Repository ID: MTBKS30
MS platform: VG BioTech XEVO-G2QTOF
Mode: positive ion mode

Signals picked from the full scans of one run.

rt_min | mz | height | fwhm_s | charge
3.58 | 487.113 | 7.6e2 | 2 | -
3.58 | 627.168 | 5.8e2 | 1 | -
3.58 | 241.071 | 7.5e2 | 1 | -
3.58 | 469.138 | 9.2e2 | 3 | -
3.58 | 115.039 | 8.8e2 | 3 | -
3.58 | 641.264 | 6.9e2 | 1 | -
3.59 | 1086.417 | 1.4e3 | 1 | -
3.59 | 127.039 | 6.5e2 | 3 | -
3.59 | 205.089 | 6.1e2 | 1 | -
3.59 | 145.052 | 6.1e2 | 1 | -
3.59 | 476.189 | 1.2e3 | 2 | 1
3.59 | 121.028 | 7.8e2 | 3 | -
3.59 | 158.957 | 6.8e2 | 1 | -
3.59 | 402.164 | 6.5e2 | 2 | -
3.59 | 469.120 | 6.4e2 | 3 | -
3.59 | 163.034 | 5.8e2 | 1 | -
3.60 | 493.209 | 8.0e2 | 1 | -
3.60 | 1086.443 | 9.2e2 | 1 | -
3.60 | 641.293 | 1.0e3 | 1 | -
3.60 | 402.152 | 5.8e2 | 1 | -
3.60 | 205.086 | 1.4e3 | 3 | -
3.60 | 1086.392 | 6.9e2 | 1 | -
3.60 | 627.303 | 5.6e2 | 2 | -
3.60 | 465.186 | 5.5e2 | 2 | -
3.61 | 622.267 | 1.6e3 | 3 | 1
3.61 | 520.186 | 9.3e2 | 2 | -
3.61 | 439.201 | 6.6e2 | 1 | -
3.61 | 265.108 | 1.5e3 | 3 | -
3.61 | 155.107 | 7.5e2 | 1 | -
3.61 | 520.180 | 1.1e3 | 1 | -
3.61 | 627.158 | 1.1e3 | 3 | -
3.62 | 339.106 | 6.4e2 | 1 | -
3.62 | 209.153 | 9.1e2 | 4 | -
3.62 | 626.316 | 7.2e2 | 1 | -
3.62 | 111.020 | 5.4e2 | 2 | -
3.62 | 133.101 | 1.1e3 | 4 | -
3.62 | 624.278 | 6.4e2 | 2 | -
3.62 | 158.961 | 1.1e3 | 9 | -
3.62 | 409.123 | 9.9e2 | 3 | -
3.62 | 642.282 | 7.0e2 | 1 | -
